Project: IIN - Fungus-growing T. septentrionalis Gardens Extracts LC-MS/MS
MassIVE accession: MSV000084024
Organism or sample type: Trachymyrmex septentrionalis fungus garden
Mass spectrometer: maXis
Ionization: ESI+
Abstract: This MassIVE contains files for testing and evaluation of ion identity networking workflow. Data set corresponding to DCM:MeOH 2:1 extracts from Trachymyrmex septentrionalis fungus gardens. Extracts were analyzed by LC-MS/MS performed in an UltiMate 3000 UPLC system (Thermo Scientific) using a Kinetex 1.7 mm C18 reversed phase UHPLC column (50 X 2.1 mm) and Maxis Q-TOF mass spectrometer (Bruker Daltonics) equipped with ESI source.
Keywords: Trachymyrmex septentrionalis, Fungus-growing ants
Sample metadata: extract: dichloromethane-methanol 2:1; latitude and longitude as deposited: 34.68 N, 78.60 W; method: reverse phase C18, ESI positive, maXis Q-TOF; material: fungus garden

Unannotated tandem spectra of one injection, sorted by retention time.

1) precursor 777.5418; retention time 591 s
| 111.112 | 23 |;
| 144.091 | 11 |;
| 162.980 | 9 |;
| 184.072 | 22 |;
| 185.074 | 18 |;
| 195.110 | 11 |;
| 221.099 | 16 |;
| 223.140 | 17 |;
| 249.077 | 12 |;
| 249.180 | 12 |;
| 257.095 | 12 |;
| 265.069 | 11 |;
| 267.090 | 23 |;
| 275.137 | 10 |;
| 283.080 | 15 |;
| 285.104 | 23 |;
| 286.119 | 10 |;
| 292.207 | 10 |;
| 301.059 | 13 |;
| 333.223 | 10 |;
| 335.268 | 13 |;
| 341.154 | 10 |;
| 355.078 | 15 |;
| 376.192 | 11 |;
| 509.390 | 13 |;
| 535.290 | 12 |;
| 535.967 | 10 |;
| 605.399 | 14 |;
| 640.182 | 9 |;
| 681.418 | 10 |;
| 718.502 | 10 |;
| 720.426 | 10 |;
| 762.187 | 12 |;
| 775.519 | 39 |;
| 775.579 | 23 |;
| 777.540 | 100 |

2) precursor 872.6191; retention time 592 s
| 143.102 | 10 |;
| 155.146 | 10 |;
| 217.101 | 8 |;
| 239.234 | 8 |;
| 243.231 | 9 |;
| 298.227 | 7 |;
| 316.166 | 7 |;
| 317.152 | 8 |;
| 323.118 | 8 |;
| 327.108 | 7 |;
| 346.095 | 8 |;
| 347.227 | 7 |;
| 353.216 | 8 |;
| 362.170 | 6 |;
| 362.276 | 7 |;
| 364.106 | 7 |;
| 380.179 | 10 |;
| 395.252 | 8 |;
| 447.339 | 8 |;
| 454.264 | 10 |;
| 543.421 | 8 |;
| 567.219 | 7 |;
| 575.478 | 7 |;
| 612.076 | 8 |;
| 654.477 | 6 |;
| 703.571 | 8 |;
| 706.636 | 7 |;
| 750.347 | 7 |;
| 791.972 | 7 |;
| 804.581 | 7 |;
| 810.773 | 7 |;
| 812.592 | 16 |;
| 870.506 | 8 |;
| 870.577 | 7 |;
| 870.625 | 22 |;
| 872.632 | 100 |

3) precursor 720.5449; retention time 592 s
| 107.089 | 17 |;
| 132.871 | 18 |;
| 154.051 | 16 |;
| 163.144 | 17 |;
| 173.081 | 21 |;
| 215.158 | 17 |;
| 232.131 | 15 |;
| 234.157 | 20 |;
| 261.131 | 27 |;
| 278.146 | 41 |;
| 280.182 | 13 |;
| 296.300 | 15 |;
| 309.132 | 17 |;
| 324.137 | 25 |;
| 337.197 | 14 |;
| 360.187 | 14 |;
| 393.282 | 13 |;
| 416.238 | 20 |;
| 421.342 | 14 |;
| 436.273 | 26 |;
| 437.325 | 17 |;
| 452.310 | 59 |;
| 460.382 | 15 |;
| 502.400 | 22 |;
| 505.392 | 17 |;
| 522.355 | 15 |;
| 548.322 | 14 |;
| 548.382 | 30 |;
| 564.413 | 22 |;
| 602.536 | 17 |;
| 607.397 | 16 |;
| 608.417 | 90 |;
| 609.416 | 28 |;
| 643.624 | 17 |;
| 718.553 | 22 |;
| 720.546 | 100 |

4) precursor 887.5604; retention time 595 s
| 154.095 | 18 |;
| 174.071 | 9 |;
| 251.051 | 16 |;
| 270.077 | 16 |;
| 308.008 | 11 |;
| 323.168 | 13 |;
| 393.290 | 12 |;
| 417.199 | 15 |;
| 475.209 | 9 |;
| 534.233 | 13 |;
| 541.205 | 13 |;
| 548.235 | 12 |;
| 549.247 | 20 |;
| 550.289 | 9 |;
| 551.159 | 12 |;
| 558.221 | 10 |;
| 559.214 | 15 |;
| 559.260 | 11 |;
| 577.219 | 16 |;
| 580.226 | 11 |;
| 591.267 | 22 |;
| 592.233 | 12 |;
| 592.275 | 31 |;
| 593.531 | 9 |;
| 608.266 | 54 |;
| 609.274 | 100 |;
| 609.388 | 9 |;
| 610.283 | 57 |;
| 683.865 | 10 |;
| 705.477 | 10 |;
| 705.537 | 10 |;
| 741.518 | 12 |;
| 744.629 | 12 |;
| 768.582 | 11 |;
| 807.645 | 11 |;
| 887.572 | 73 |

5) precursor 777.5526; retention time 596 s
| 109.106 | 14 |;
| 120.097 | 15 |;
| 135.974 | 14 |;
| 184.080 | 30 |;
| 203.149 | 21 |;
| 219.178 | 47 |;
| 223.094 | 13 |;
| 267.095 | 17 |;
| 287.006 | 13 |;
| 305.184 | 23 |;
| 306.201 | 16 |;
| 355.067 | 21 |;
| 394.357 | 13 |;
| 453.333 | 15 |;
| 497.352 | 19 |;
| 511.297 | 18 |;
| 511.352 | 90 |;
| 512.328 | 20 |;
| 512.366 | 48 |;
| 513.375 | 31 |;
| 514.385 | 23 |;
| 554.383 | 14 |;
| 554.415 | 19 |;
| 555.422 | 24 |;
| 556.431 | 21 |;
| 557.492 | 13 |;
| 591.378 | 15 |;
| 605.417 | 17 |;
| 663.416 | 15 |;
| 706.633 | 14 |;
| 719.476 | 13 |;
| 774.449 | 14 |;
| 774.603 | 78 |;
| 774.675 | 15 |;
| 775.590 | 99 |;
| 777.549 | 100 |

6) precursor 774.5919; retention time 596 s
| 184.072 | 53 |;
| 185.127 | 22 |;
| 219.175 | 57 |;
| 220.175 | 63 |;
| 222.153 | 21 |;
| 258.046 | 19 |;
| 267.091 | 23 |;
| 268.099 | 19 |;
| 284.967 | 20 |;
| 285.113 | 25 |;
| 293.184 | 41 |;
| 294.211 | 21 |;
| 305.194 | 22 |;
| 317.247 | 24 |;
| 339.316 | 19 |;
| 359.074 | 21 |;
| 456.312 | 23 |;
| 497.346 | 23 |;
| 511.352 | 100 |;
| 512.348 | 34 |;
| 512.376 | 31 |;
| 512.446 | 25 |;
| 554.398 | 19 |;
| 554.435 | 20 |;
| 555.414 | 39 |;
| 568.442 | 31 |;
| 575.496 | 45 |;
| 576.523 | 25 |;
| 584.082 | 26 |;
| 666.461 | 20 |;
| 701.484 | 21 |;
| 706.542 | 21 |;
| 717.515 | 22 |;
| 771.536 | 22 |;
| 772.583 | 81 |;
| 772.707 | 22 |

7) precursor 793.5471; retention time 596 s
| 190.105 | 18 |;
| 221.121 | 15 |;
| 239.196 | 13 |;
| 293.166 | 13 |;
| 298.962 | 15 |;
| 323.195 | 13 |;
| 339.272 | 13 |;
| 349.144 | 13 |;
| 349.207 | 13 |;
| 396.186 | 15 |;
| 436.263 | 17 |;
| 493.304 | 18 |;
| 509.287 | 16 |;
| 537.300 | 23 |;
| 556.338 | 12 |;
| 566.281 | 18 |;
| 576.391 | 17 |;
| 579.378 | 12 |;
| 617.480 | 10 |;
| 618.561 | 13 |;
| 619.452 | 13 |;
| 678.453 | 21 |;
| 681.487 | 11 |;
| 710.456 | 13 |;
| 713.926 | 11 |;
| 731.566 | 32 |;
| 737.508 | 13 |;
| 789.534 | 17 |;
| 789.621 | 11 |;
| 790.486 | 12 |;
| 790.570 | 79 |;
| 791.423 | 11 |;
| 791.456 | 12 |;
| 791.525 | 23 |;
| 791.580 | 75 |;
| 793.536 | 100 |

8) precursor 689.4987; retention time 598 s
| 117.929 | 3 |;
| 161.136 | 3 |;
| 170.084 | 2 |;
| 213.163 | 3 |;
| 217.091 | 3 |;
| 223.150 | 2 |;
| 241.041 | 3 |;
| 323.213 | 3 |;
| 325.242 | 2 |;
| 355.112 | 2 |;
| 359.218 | 3 |;
| 402.032 | 3 |;
| 405.231 | 2 |;
| 412.327 | 2 |;
| 421.260 | 3 |;
| 425.294 | 3 |;
| 431.221 | 3 |;
| 465.248 | 9 |;
| 465.289 | 2 |;
| 505.289 | 3 |;
| 549.253 | 3 |;
| 575.514 | 3 |;
| 577.326 | 4 |;
| 577.376 | 29 |;
| 577.435 | 4 |;
| 577.489 | 3 |;
| 578.378 | 10 |;
| 591.504 | 2 |;
| 629.530 | 3 |;
| 634.503 | 2 |;
| 677.951 | 2 |;
| 685.582 | 3 |;
| 686.636 | 3 |;
| 687.424 | 2 |;
| 687.479 | 4 |;
| 689.496 | 100 |

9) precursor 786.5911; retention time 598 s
| 117.960 | 5 |;
| 149.058 | 4 |;
| 151.157 | 7 |;
| 183.033 | 4 |;
| 184.072 | 35 |;
| 184.106 | 5 |;
| 194.974 | 7 |;
| 195.007 | 7 |;
| 216.085 | 5 |;
| 288.153 | 4 |;
| 290.132 | 4 |;
| 296.073 | 8 |;
| 311.072 | 4 |;
| 317.173 | 4 |;
| 320.100 | 4 |;
| 340.215 | 4 |;
| 341.308 | 6 |;
| 418.193 | 4 |;
| 424.368 | 4 |;
| 468.999 | 4 |;
| 483.291 | 4 |;
| 516.338 | 4 |;
| 560.341 | 4 |;
| 566.340 | 4 |;
| 618.424 | 5 |;
| 674.354 | 4 |;
| 674.459 | 17 |;
| 676.455 | 4 |;
| 744.025 | 4 |;
| 744.605 | 4 |;
| 761.483 | 4 |;
| 783.715 | 5 |;
| 784.488 | 6 |;
| 784.541 | 9 |;
| 784.576 | 9 |;
| 786.582 | 100 |

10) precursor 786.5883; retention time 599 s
| 107.092 | 8 |;
| 109.108 | 7 |;
| 159.113 | 6 |;
| 163.967 | 5 |;
| 167.976 | 8 |;
| 168.007 | 6 |;
| 184.075 | 27 |;
| 185.084 | 5 |;
| 204.895 | 8 |;
| 257.161 | 5 |;
| 281.064 | 5 |;
| 317.034 | 8 |;
| 319.123 | 5 |;
| 328.265 | 5 |;
| 337.168 | 6 |;
| 342.227 | 6 |;
| 345.276 | 5 |;
| 348.196 | 5 |;
| 364.093 | 5 |;
| 378.275 | 6 |;
| 439.208 | 6 |;
| 450.192 | 5 |;
| 503.287 | 8 |;
| 563.250 | 14 |;
| 600.552 | 5 |;
| 674.416 | 8 |;
| 674.478 | 8 |;
| 675.469 | 16 |;
| 676.489 | 15 |;
| 709.572 | 8 |;
| 784.078 | 7 |;
| 784.145 | 8 |;
| 784.485 | 6 |;
| 784.548 | 20 |;
| 784.587 | 19 |;
| 786.599 | 100 |

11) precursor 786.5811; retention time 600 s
| 111.079 | 3 |;
| 167.974 | 7 |;
| 184.072 | 34 |;
| 185.078 | 4 |;
| 186.078 | 4 |;
| 187.068 | 6 |;
| 189.161 | 4 |;
| 223.837 | 4 |;
| 245.228 | 5 |;
| 247.140 | 5 |;
| 265.275 | 6 |;
| 327.284 | 4 |;
| 340.138 | 4 |;
| 349.286 | 6 |;
| 352.273 | 4 |;
| 353.072 | 5 |;
| 353.212 | 4 |;
| 430.398 | 3 |;
| 560.321 | 4 |;
| 563.261 | 4 |;
| 563.380 | 4 |;
| 570.404 | 4 |;
| 578.496 | 4 |;
| 599.508 | 5 |;
| 673.476 | 4 |;
| 674.455 | 18 |;
| 678.449 | 4 |;
| 681.605 | 4 |;
| 718.577 | 4 |;
| 729.515 | 3 |;
| 729.556 | 4 |;
| 766.664 | 3 |;
| 784.482 | 13 |;
| 784.587 | 18 |;
| 784.857 | 7 |;
| 786.578 | 100 |

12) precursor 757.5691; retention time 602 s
| 149.097 | 5 |;
| 173.136 | 5 |;
| 177.157 | 5 |;
| 181.124 | 4 |;
| 184.089 | 4 |;
| 185.081 | 5 |;
| 201.153 | 5 |;
| 243.226 | 6 |;
| 297.284 | 6 |;
| 302.068 | 4 |;
| 308.119 | 7 |;
| 319.224 | 7 |;
| 327.223 | 5 |;
| 376.236 | 4 |;
| 419.232 | 5 |;
| 430.953 | 4 |;
| 431.247 | 5 |;
| 432.231 | 15 |;
| 432.276 | 6 |;
| 434.236 | 5 |;
| 510.452 | 5 |;
| 515.384 | 11 |;
| 533.334 | 8 |;
| 575.538 | 5 |;
| 579.385 | 4 |;
| 597.501 | 5 |;
| 645.457 | 6 |;
| 646.447 | 6 |;
| 689.533 | 5 |;
| 690.097 | 6 |;
| 693.540 | 6 |;
| 698.495 | 6 |;
| 733.991 | 5 |;
| 754.535 | 4 |;
| 755.655 | 5 |;
| 757.565 | 100 |

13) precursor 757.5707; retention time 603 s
| 95.094 | 3 |;
| 167.053 | 3 |;
| 184.074 | 11 |;
| 184.132 | 4 |;
| 184.964 | 3 |;
| 209.115 | 4 |;
| 232.176 | 5 |;
| 241.072 | 3 |;
| 256.025 | 4 |;
| 258.090 | 4 |;
| 281.171 | 4 |;
| 283.245 | 3 |;
| 313.245 | 3 |;
| 313.378 | 3 |;
| 349.035 | 4 |;
| 400.246 | 3 |;
| 418.276 | 5 |;
| 419.231 | 3 |;
| 432.215 | 3 |;
| 473.144 | 4 |;
| 477.339 | 3 |;
| 515.373 | 5 |;
| 544.353 | 3 |;
| 561.576 | 4 |;
| 575.497 | 6 |;
| 576.503 | 4 |;
| 645.442 | 5 |;
| 646.449 | 9 |;
| 647.443 | 4 |;
| 655.448 | 4 |;
| 691.520 | 7 |;
| 755.402 | 3 |;
| 755.467 | 5 |;
| 755.567 | 4 |;
| 755.623 | 3 |;
| 757.565 | 100 |

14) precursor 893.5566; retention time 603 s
| 171.138 | 4 |;
| 187.141 | 4 |;
| 224.112 | 5 |;
| 285.097 | 5 |;
| 287.929 | 4 |;
| 312.246 | 6 |;
| 327.286 | 4 |;
| 373.449 | 6 |;
| 404.032 | 4 |;
| 409.230 | 5 |;
| 539.240 | 100 |;
| 540.242 | 38 |;
| 541.247 | 5 |;
| 615.235 | 11 |;
| 615.281 | 6 |;
| 616.251 | 5 |;
| 650.303 | 5 |;
| 712.279 | 4 |;
| 854.615 | 4 |;
| 893.561 | 11 |

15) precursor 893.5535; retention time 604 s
| 300.088 | 5 |;
| 314.159 | 5 |;
| 355.081 | 4 |;
| 538.264 | 5 |;
| 539.243 | 100 |;
| 540.246 | 56 |;
| 541.251 | 7 |;
| 541.282 | 5 |;
| 542.238 | 7 |;
| 555.216 | 5 |;
| 575.522 | 4 |;
| 583.234 | 10 |;
| 586.675 | 4 |;
| 615.271 | 25 |;
| 616.261 | 12 |;
| 729.623 | 5 |

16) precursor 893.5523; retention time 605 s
| 320.022 | 5 |;
| 487.278 | 5 |;
| 539.240 | 100 |;
| 539.374 | 4 |;
| 540.258 | 27 |;
| 615.258 | 25 |;
| 616.256 | 5 |;
| 893.549 | 33 |

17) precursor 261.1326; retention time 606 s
| 98.974 | 10 |;
| 119.977 | 6 |;
| 120.080 | 10 |;
| 134.965 | 4 |;
| 143.969 | 3 |;
| 149.047 | 10 |;
| 154.077 | 6 |;
| 161.074 | 6 |;
| 163.114 | 4 |;
| 168.078 | 5 |;
| 174.104 | 5 |;
| 184.112 | 9 |;
| 184.904 | 6 |;
| 187.991 | 9 |;
| 192.880 | 9 |;
| 221.164 | 6 |;
| 230.872 | 7 |;
| 261.137 | 100 |

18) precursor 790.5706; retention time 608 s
| 124.090 | 22 |;
| 146.981 | 17 |;
| 158.106 | 13 |;
| 172.979 | 17 |;
| 184.082 | 15 |;
| 209.041 | 16 |;
| 227.135 | 12 |;
| 235.093 | 15 |;
| 237.121 | 12 |;
| 243.201 | 15 |;
| 257.062 | 10 |;
| 267.204 | 14 |;
| 287.200 | 11 |;
| 289.228 | 12 |;
| 297.235 | 13 |;
| 327.970 | 13 |;
| 345.113 | 11 |;
| 411.352 | 12 |;
| 418.186 | 14 |;
| 430.207 | 17 |;
| 435.283 | 12 |;
| 465.231 | 14 |;
| 467.365 | 14 |;
| 491.342 | 11 |;
| 548.314 | 11 |;
| 549.394 | 16 |;
| 678.444 | 16 |;
| 704.517 | 11 |;
| 731.490 | 12 |;
| 733.550 | 12 |;
| 779.201 | 13 |;
| 786.553 | 13 |;
| 786.640 | 11 |;
| 787.507 | 19 |;
| 787.579 | 18 |;
| 790.564 | 100 |

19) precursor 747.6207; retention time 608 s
| 107.088 | 55 |;
| 129.991 | 49 |;
| 190.008 | 77 |;
| 190.165 | 44 |;
| 239.234 | 100 |;
| 255.201 | 39 |;
| 257.226 | 62 |;
| 279.210 | 45 |;
| 297.030 | 55 |;
| 331.110 | 40 |;
| 337.227 | 42 |;
| 345.211 | 36 |;
| 365.161 | 39 |;
| 405.354 | 44 |;
| 419.277 | 41 |;
| 478.967 | 78 |;
| 493.895 | 45 |;
| 505.920 | 61 |;
| 521.329 | 44 |;
| 573.445 | 36 |;
| 575.425 | 40 |;
| 583.224 | 40 |;
| 588.455 | 36 |;
| 639.506 | 37 |;
| 659.269 | 56 |;
| 667.970 | 36 |;
| 681.496 | 40 |;
| 689.597 | 36 |;
| 693.647 | 40 |;
| 706.573 | 42 |;
| 717.579 | 42 |;
| 729.451 | 36 |;
| 744.405 | 42 |;
| 745.508 | 57 |;
| 745.576 | 94 |;
| 745.884 | 38 |

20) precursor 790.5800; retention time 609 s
| 146.985 | 8 |;
| 157.012 | 8 |;
| 163.154 | 9 |;
| 184.075 | 7 |;
| 187.147 | 7 |;
| 205.130 | 7 |;
| 223.168 | 7 |;
| 224.130 | 6 |;
| 258.928 | 9 |;
| 263.241 | 11 |;
| 276.119 | 11 |;
| 279.095 | 10 |;
| 314.156 | 7 |;
| 331.085 | 8 |;
| 354.340 | 7 |;
| 393.020 | 9 |;
| 396.184 | 7 |;
| 465.267 | 9 |;
| 479.013 | 9 |;
| 544.309 | 12 |;
| 574.504 | 7 |;
| 625.505 | 7 |;
| 678.450 | 7 |;
| 679.444 | 6 |;
| 701.573 | 8 |;
| 705.346 | 10 |;
| 719.137 | 8 |;
| 719.599 | 6 |;
| 747.538 | 7 |;
| 773.453 | 9 |;
| 786.029 | 7 |;
| 786.547 | 13 |;
| 787.534 | 10 |;
| 787.575 | 10 |;
| 788.545 | 9 |;
| 790.585 | 100 |

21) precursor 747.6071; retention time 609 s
| 99.078 | 2 |;
| 117.089 | 3 |;
| 117.957 | 2 |;
| 149.135 | 2 |;
| 161.011 | 2 |;
| 171.989 | 2 |;
| 185.135 | 2 |;
| 195.006 | 2 |;
| 210.188 | 3 |;
| 227.127 | 2 |;
| 247.069 | 2 |;
| 259.019 | 2 |;
| 268.212 | 2 |;
| 273.253 | 2 |;
| 277.241 | 2 |;
| 328.288 | 3 |;
| 336.174 | 2 |;
| 339.291 | 2 |;
| 357.331 | 2 |;
| 401.415 | 2 |;
| 478.317 | 2 |;
| 501.277 | 2 |;
| 548.370 | 3 |;
| 581.430 | 2 |;
| 617.421 | 2 |;
| 631.512 | 2 |;
| 665.524 | 2 |;
| 668.070 | 2 |;
| 679.576 | 2 |;
| 744.220 | 2 |;
| 744.419 | 2 |;
| 744.628 | 2 |;
| 745.492 | 2 |;
| 745.518 | 3 |;
| 745.662 | 2 |;
| 747.607 | 100 |

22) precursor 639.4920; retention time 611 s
| 114.101 | 10 |;
| 151.149 | 9 |;
| 209.119 | 9 |;
| 213.045 | 7 |;
| 239.087 | 5 |;
| 247.037 | 8 |;
| 247.127 | 8 |;
| 263.243 | 5 |;
| 265.296 | 9 |;
| 303.228 | 9 |;
| 328.235 | 7 |;
| 337.270 | 7 |;
| 341.342 | 10 |;
| 391.133 | 6 |;
| 428.193 | 4 |;
| 450.084 | 10 |;
| 471.205 | 10 |;
| 601.281 | 8 |;
| 636.418 | 11 |;
| 637.540 | 12 |;
| 637.588 | 14 |;
| 639.485 | 100 |

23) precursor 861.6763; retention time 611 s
| 107.090 | 94 |;
| 115.964 | 100 |;
| 135.121 | 77 |;
| 137.103 | 100 |;
| 162.975 | 46 |;
| 181.154 | 81 |;
| 214.112 | 58 |;
| 225.065 | 40 |;
| 240.964 | 92 |;
| 257.038 | 61 |;
| 269.003 | 69 |;
| 271.937 | 60 |;
| 330.322 | 44 |;
| 341.671 | 59 |;
| 379.253 | 60 |;
| 429.377 | 40 |;
| 435.459 | 76 |;
| 467.150 | 60 |;
| 473.352 | 66 |;
| 503.037 | 64 |;
| 507.160 | 56 |;
| 508.192 | 49 |;
| 559.580 | 50 |;
| 581.331 | 55 |;
| 590.306 | 48 |;
| 599.500 | 39 |;
| 636.508 | 51 |;
| 636.559 | 78 |;
| 678.583 | 59 |;
| 734.491 | 47 |;
| 753.999 | 65 |;
| 757.228 | 50 |;
| 769.608 | 61 |;
| 775.622 | 47 |;
| 777.956 | 62 |;
| 816.540 | 55 |

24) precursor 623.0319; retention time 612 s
| 125.997 | 8 |;
| 191.956 | 6 |;
| 247.926 | 11 |;
| 250.926 | 8 |;
| 268.985 | 12 |;
| 269.935 | 11 |;
| 287.938 | 8 |;
| 289.942 | 8 |;
| 291.941 | 6 |;
| 309.940 | 6 |;
| 311.935 | 7 |;
| 329.969 | 8 |;
| 331.943 | 20 |;
| 332.934 | 8 |;
| 333.948 | 6 |;
| 351.954 | 14 |;
| 373.968 | 12 |;
| 391.983 | 7 |;
| 393.962 | 37 |;
| 394.957 | 10 |;
| 395.953 | 7 |;
| 413.974 | 26 |;
| 414.956 | 9 |;
| 415.976 | 25 |;
| 433.970 | 6 |;
| 455.973 | 19 |;
| 457.979 | 6 |;
| 475.992 | 27 |;
| 477.985 | 46 |;
| 478.988 | 8 |;
| 538.000 | 9 |;
| 539.996 | 100 |;
| 540.984 | 8 |;
| 541.994 | 7 |;
| 558.000 | 32 |;
| 623.032 | 89 |

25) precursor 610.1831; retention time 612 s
| 149.049 | 23 |;
| 151.074 | 8 |;
| 165.074 | 10 |;
| 167.057 | 22 |;
| 177.140 | 10 |;
| 185.133 | 9 |;
| 221.057 | 8 |;
| 221.085 | 11 |;
| 222.081 | 12 |;
| 223.086 | 14 |;
| 239.098 | 12 |;
| 240.052 | 9 |;
| 240.085 | 14 |;
| 267.011 | 25 |;
| 281.029 | 8 |;
| 281.055 | 29 |;
| 285.012 | 51 |;
| 286.002 | 10 |;
| 299.066 | 46 |;
| 305.028 | 11 |;
| 335.228 | 10 |;
| 335.277 | 7 |;
| 347.840 | 12 |;
| 355.073 | 100 |;
| 356.069 | 25 |;
| 357.080 | 23 |;
| 358.062 | 8 |;
| 381.266 | 8 |;
| 400.993 | 10 |;
| 401.975 | 8 |;
| 416.038 | 11 |;
| 419.003 | 30 |;
| 421.009 | 9 |;
| 422.418 | 8 |;
| 489.088 | 11 |;
| 567.869 | 10 |

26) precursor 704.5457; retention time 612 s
| 113.128 | 23 |;
| 147.120 | 14 |;
| 151.120 | 20 |;
| 161.082 | 15 |;
| 181.042 | 15 |;
| 189.171 | 15 |;
| 190.124 | 22 |;
| 191.127 | 18 |;
| 207.137 | 19 |;
| 245.112 | 16 |;
| 258.148 | 20 |;
| 271.155 | 18 |;
| 281.124 | 14 |;
| 286.145 | 31 |;
| 287.145 | 28 |;
| 304.156 | 50 |;
| 305.157 | 15 |;
| 317.167 | 14 |;
| 322.160 | 100 |;
| 323.169 | 37 |;
| 325.223 | 15 |;
| 326.199 | 24 |;
| 350.160 | 84 |;
| 368.172 | 15 |;
| 392.166 | 19 |;
| 398.252 | 15 |;
| 434.287 | 59 |;
| 462.300 | 19 |;
| 480.302 | 14 |;
| 567.187 | 16 |;
| 592.401 | 19 |;
| 639.480 | 22 |;
| 640.485 | 14 |;
| 657.949 | 14 |;
| 669.515 | 17 |;
| 681.952 | 13 |

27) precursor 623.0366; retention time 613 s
| 125.989 | 7 |;
| 167.933 | 6 |;
| 204.969 | 5 |;
| 245.938 | 6 |;
| 250.923 | 5 |;
| 267.954 | 6 |;
| 269.941 | 8 |;
| 270.990 | 4 |;
| 287.946 | 6 |;
| 289.938 | 6 |;
| 291.933 | 7 |;
| 292.919 | 4 |;
| 311.941 | 7 |;
| 331.960 | 11 |;
| 349.957 | 4 |;
| 351.960 | 9 |;
| 352.952 | 4 |;
| 371.970 | 7 |;
| 393.971 | 26 |;
| 395.962 | 7 |;
| 413.980 | 18 |;
| 414.979 | 5 |;
| 415.970 | 21 |;
| 455.991 | 19 |;
| 457.971 | 4 |;
| 475.989 | 20 |;
| 477.997 | 29 |;
| 478.995 | 12 |;
| 493.990 | 5 |;
| 520.008 | 6 |;
| 540.008 | 91 |;
| 541.019 | 15 |;
| 558.015 | 24 |;
| 559.020 | 7 |;
| 602.026 | 7 |;
| 623.037 | 100 |

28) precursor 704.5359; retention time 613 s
| 119.078 | 19 |;
| 123.133 | 15 |;
| 175.152 | 15 |;
| 176.112 | 18 |;
| 190.119 | 22 |;
| 193.162 | 14 |;
| 227.113 | 15 |;
| 241.124 | 19 |;
| 244.130 | 19 |;
| 245.113 | 26 |;
| 263.114 | 29 |;
| 264.116 | 15 |;
| 286.138 | 59 |;
| 286.155 | 43 |;
| 304.161 | 100 |;
| 305.187 | 15 |;
| 322.142 | 29 |;
| 322.167 | 55 |;
| 323.167 | 45 |;
| 334.173 | 16 |;
| 350.172 | 18 |;
| 416.285 | 14 |;
| 434.222 | 14 |;
| 434.289 | 76 |;
| 434.454 | 14 |;
| 435.291 | 27 |;
| 462.215 | 14 |;
| 463.190 | 18 |;
| 480.293 | 19 |;
| 591.439 | 15 |;
| 593.424 | 14 |;
| 639.492 | 59 |;
| 640.508 | 28 |;
| 695.482 | 17 |;
| 701.199 | 14 |;
| 701.555 | 15 |

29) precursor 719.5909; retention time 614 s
| 194.009 | 7 |;
| 216.064 | 4 |;
| 239.104 | 5 |;
| 248.052 | 5 |;
| 263.197 | 4 |;
| 290.072 | 5 |;
| 322.097 | 4 |;
| 400.135 | 5 |;
| 461.182 | 5 |;
| 462.206 | 4 |;
| 463.213 | 4 |;
| 539.999 | 4 |;
| 545.221 | 5 |;
| 576.961 | 4 |;
| 593.356 | 5 |;
| 599.536 | 7 |;
| 622.068 | 5 |;
| 622.482 | 4 |;
| 648.557 | 4 |;
| 650.481 | 4 |;
| 651.515 | 5 |;
| 701.515 | 5 |;
| 701.585 | 100 |;
| 702.591 | 60 |;
| 703.591 | 16 |;
| 717.441 | 18 |;
| 717.573 | 5 |;
| 717.626 | 5 |;
| 719.593 | 47 |

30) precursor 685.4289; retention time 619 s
| 140.108 | 8 |;
| 151.082 | 12 |;
| 202.138 | 10 |;
| 207.067 | 7 |;
| 217.194 | 9 |;
| 282.224 | 6 |;
| 343.106 | 8 |;
| 347.272 | 7 |;
| 357.149 | 5 |;
| 359.015 | 5 |;
| 433.379 | 5 |;
| 439.294 | 8 |;
| 459.842 | 5 |;
| 468.741 | 4 |;
| 472.242 | 4 |;
| 513.427 | 5 |;
| 588.471 | 11 |;
| 599.298 | 7 |;
| 618.594 | 4 |;
| 619.377 | 6 |;
| 622.027 | 4 |;
| 641.243 | 4 |;
| 683.347 | 4 |;
| 683.499 | 5 |;
| 683.561 | 5 |;
| 685.428 | 100 |
